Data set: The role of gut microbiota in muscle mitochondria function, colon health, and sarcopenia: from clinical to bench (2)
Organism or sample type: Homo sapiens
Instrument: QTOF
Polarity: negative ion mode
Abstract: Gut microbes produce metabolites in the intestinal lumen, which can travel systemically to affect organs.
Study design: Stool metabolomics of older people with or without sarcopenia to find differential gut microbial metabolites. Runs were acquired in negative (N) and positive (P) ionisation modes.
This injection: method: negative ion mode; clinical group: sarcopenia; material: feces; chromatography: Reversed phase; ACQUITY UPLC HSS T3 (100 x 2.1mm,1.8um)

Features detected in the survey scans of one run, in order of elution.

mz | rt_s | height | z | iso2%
212.901 | 762 | 4.1e2 | - | -
218.905 | 762 | 3.6e2 | - | -
250.846 | 762 | 3.5e2 | - | -
271.836 | 762 | 3.5e2 | - | -
294.893 | 762 | 2.5e2 | - | -
87.926 | 762 | 4.8e2 | - | -
368.790 | 763 | 7.3e2 | - | -
238.888 | 763 | 6.7e2 | - | -
390.772 | 763 | 4.1e2 | - | -
118.942 | 763 | 3.8e2 | - | -
472.771 | 763 | 3.4e2 | - | -
179.882 | 764 | 1.1e3 | - | -
352.823 | 764 | 1.0e3 | - | -
115.921 | 764 | 4.5e2 | - | -
95.952 | 764 | 3.6e2 | - | -
218.886 | 764 | 5.5e2 | - | -
259.839 | 764 | 4.7e2 | - | -
234.871 | 764 | 3.4e2 | - | -
450.789 | 765 | 4.0e2 | - | -
332.838 | 765 | 3.8e2 | - | -
135.915 | 765 | 3.8e2 | - | -
393.892 | 765 | 3.1e2 | - | -
195.878 | 765 | 3.1e2 | - | -
209.902 | 765 | 2.8e2 | - | -
488.738 | 765 | 3.3e2 | - | -
314.874 | 766 | 5.4e2 | - | -
272.828 | 766 | 3.4e2 | - | -
152.917 | 766 | 4.8e2 | - | -
194.890 | 766 | 4.5e2 | - | -
180.831 | 766 | 4.1e2 | - | -
150.938 | 767 | 8.2e2 | - | -
166.910 | 767 | 7.5e2 | - | -
243.844 | 767 | 6.3e2 | - | -
384.760 | 767 | 4.6e2 | - | -
199.761 | 767 | 4.1e2 | - | -
1036.994 | 767 | 3.1e2 | - | -
367.788 | 767 | 5.7e2 | - | -
472.771 | 767 | 3.0e2 | - | -
178.951 | 768 | 1.2e3 | - | -
287.831 | 768 | 5.0e2 | - | -
183.877 | 768 | 4.5e2 | - | -
80.957 | 768 | 3.8e2 | - | -
113.989 | 768 | 3.0e2 | - | -
270.829 | 768 | 9.0e2 | - | -
389.769 | 768 | 6.4e2 | - | -
336.857 | 768 | 6.3e2 | - | -
196.925 | 768 | 4.1e2 | - | -
345.809 | 769 | 3.4e2 | - | -
226.824 | 770 | 3.4e2 | - | -
162.893 | 770 | 3.3e2 | - | -
503.701 | 771 | 5.0e2 | - | -
346.814 | 772 | 4.9e2 | - | -
203.857 | 772 | 4.1e2 | - | -
249.841 | 772 | 3.6e2 | - | -
405.827 | 773 | 3.3e2 | - | -
209.902 | 773 | 2.6e2 | - | -
245.843 | 774 | 4.0e2 | - | -
983.990 | 775 | 2.8e2 | - | -
329.841 | 776 | 7.2e2 | - | -
260.872 | 777 | 2.5e2 | - | -
223.822 | 778 | 3.7e2 | - | -
393.893 | 779 | 3.4e2 | - | -
1036.992 | 779 | 2.8e2 | - | -
172.882 | 780 | 3.5e2 | - | -
238.879 | 782 | 3.6e2 | - | -
305.797 | 782 | 5.1e2 | - | -
178.963 | 783 | 3.5e2 | - | -
983.989 | 783 | 2.5e2 | - | -
273.826 | 785 | 3.0e2 | - | -
247.866 | 785 | 3.2e2 | - | -
181.839 | 788 | 3.6e2 | - | -
216.879 | 788 | 3.1e2 | - | -
221.825 | 789 | 5.8e2 | - | -
154.907 | 789 | 3.0e2 | - | -
981.016 | 790 | 3.3e2 | - | -
291.989 | 790 | 3.0e2 | - | -
255.821 | 796 | 4.2e2 | - | -
139.872 | 796 | 3.2e2 | - | -
59.015 | 797 | 2.6e2 | - | -
149.917 | 798 | 3.3e2 | - | -
208.930 | 798 | 2.7e2 | - | -
200.945 | 799 | 3.5e2 | - | -
207.967 | 799 | 3.0e2 | - | -
157.863 | 799 | 3.0e2 | - | -
180.831 | 803 | 4.0e2 | - | -
119.947 | 803 | 3.1e2 | - | -
246.867 | 803 | 2.9e2 | - | -
393.892 | 803 | 3.3e2 | - | -
257.819 | 805 | 4.1e2 | - | -
329.841 | 805 | 3.5e2 | - | -
393.892 | 807 | 3.8e2 | - | -
255.861 | 807 | 3.0e2 | - | -
267.938 | 808 | 2.8e2 | - | -
168.913 | 809 | 3.1e2 | - | -
195.906 | 809 | 4.7e2 | - | -
223.822 | 809 | 2.9e2 | - | -
59.015 | 811 | 3.4e2 | - | -
146.939 | 812 | 3.3e2 | - | -
217.860 | 813 | 3.3e2 | - | -
981.015 | 813 | 2.9e2 | - | -
245.866 | 814 | 6.9e2 | - | -
204.863 | 815 | 3.4e2 | - | -
139.873 | 815 | 2.7e2 | - | -
292.896 | 816 | 2.9e2 | - | -
203.858 | 816 | 3.5e2 | - | -
113.988 | 817 | 2.5e2 | - | -
181.937 | 818 | 2.7e2 | - | -
983.989 | 820 | 2.6e2 | - | -
145.967 | 820 | 2.4e2 | - | -
267.936 | 821 | 3.8e2 | - | -
87.926 | 821 | 3.3e2 | - | -
204.863 | 822 | 2.9e2 | - | -
139.873 | 824 | 2.6e2 | - | -
223.823 | 825 | 3.2e2 | - | -
81.954 | 825 | 3.0e2 | - | -
217.861 | 825 | 2.9e2 | - | -
255.860 | 825 | 2.6e2 | - | -
221.825 | 826 | 5.4e2 | - | -
200.946 | 826 | 2.6e2 | - | -
87.926 | 827 | 3.6e2 | - | -
194.956 | 830 | 3.8e2 | - | -
147.946 | 830 | 3.1e2 | - | -
168.913 | 830 | 2.9e2 | - | -
245.867 | 831 | 5.5e2 | - | -
203.858 | 831 | 3.1e2 | - | -
146.939 | 833 | 2.9e2 | - | -
393.892 | 834 | 3.0e2 | - | -
228.908 | 834 | 2.3e2 | - | -
149.917 | 834 | 4.5e2 | - | -
